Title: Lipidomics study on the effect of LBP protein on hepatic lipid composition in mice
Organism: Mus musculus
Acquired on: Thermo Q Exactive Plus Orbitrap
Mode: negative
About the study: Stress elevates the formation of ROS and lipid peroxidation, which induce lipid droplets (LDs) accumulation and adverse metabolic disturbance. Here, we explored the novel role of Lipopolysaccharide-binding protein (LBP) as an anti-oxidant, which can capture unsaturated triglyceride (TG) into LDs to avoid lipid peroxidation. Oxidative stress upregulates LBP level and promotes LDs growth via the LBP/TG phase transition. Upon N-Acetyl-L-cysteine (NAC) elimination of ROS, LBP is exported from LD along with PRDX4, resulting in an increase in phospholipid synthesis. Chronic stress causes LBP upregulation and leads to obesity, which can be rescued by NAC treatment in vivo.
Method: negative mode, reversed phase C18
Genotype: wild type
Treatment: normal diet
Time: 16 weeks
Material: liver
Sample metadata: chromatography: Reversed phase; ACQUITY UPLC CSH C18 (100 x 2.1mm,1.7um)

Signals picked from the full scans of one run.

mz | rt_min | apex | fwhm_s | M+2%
588.6878 | 11.18 | 5.0e4 | 22 | -
692.8517 | 11.18 | 4.8e4 | 24 | -
356.9194 | 11.18 | 4.6e4 | 44 | -
244.8862 | 11.18 | 4.4e4 | 26 | -
507.8727 | 11.18 | 4.2e4 | 28 | -
400.8450 | 11.18 | 4.0e4 | 28 | -
571.8659 | 11.18 | 4.0e4 | 24 | -
724.8015 | 11.18 | 3.7e4 | 22 | -
211.8808 | 11.20 | 2.0e5 | 18 | -
656.8816 | 11.20 | 1.2e5 | 28 | -
384.8724 | 11.20 | 7.3e4 | 29 | -
566.8338 | 11.20 | 6.3e4 | 29 | -
827.3855 | 11.20 | 5.7e4 | 11 | -
724.8689 | 11.20 | 5.4e4 | 29 | -
672.8559 | 11.20 | 5.3e4 | 28 | -
375.8755 | 11.20 | 5.1e4 | 29 | -
411.8782 | 11.20 | 5.1e4 | 28 | -
401.9229 | 11.20 | 5.1e4 | 27 | -
252.7758 | 11.20 | 4.9e4 | 25 | -
712.8341 | 11.20 | 4.6e4 | 24 | -
395.9055 | 11.20 | 3.7e4 | 28 | -
605.8837 | 11.20 | 3.7e4 | 11 | -
510.8782 | 11.22 | 1.3e5 | 28 | -
452.8455 | 11.22 | 5.6e4 | 35 | -
634.8211 | 11.22 | 5.2e4 | 25 | -
702.8080 | 11.22 | 5.0e4 | 25 | -
734.8256 | 11.22 | 4.9e4 | 27 | -
580.8629 | 11.22 | 4.5e4 | 23 | -
614.8251 | 11.22 | 3.8e4 | 24 | -
714.8398 | 11.22 | 3.6e4 | 22 | -
942.5613 | 11.25 | 1.8e5 | 7 | -
1010.5485 | 11.25 | 8.8e4 | 6 | -
537.4853 | 11.25 | 6.2e4 | 11 | -
1078.5367 | 11.25 | 3.8e4 | 6 | -
803.5595 | 11.27 | 4.5e4 | 15 | -
214.0127 | 11.27 | 3.9e4 | 37 | -
1536.8674 | 11.29 | 2.5e5 | 7 | -
702.5399 | 11.29 | 1.8e5 | 7 | -
965.6140 | 11.29 | 1.1e5 | 6 | -
513.3763 | 11.29 | 4.4e4 | 45 | -
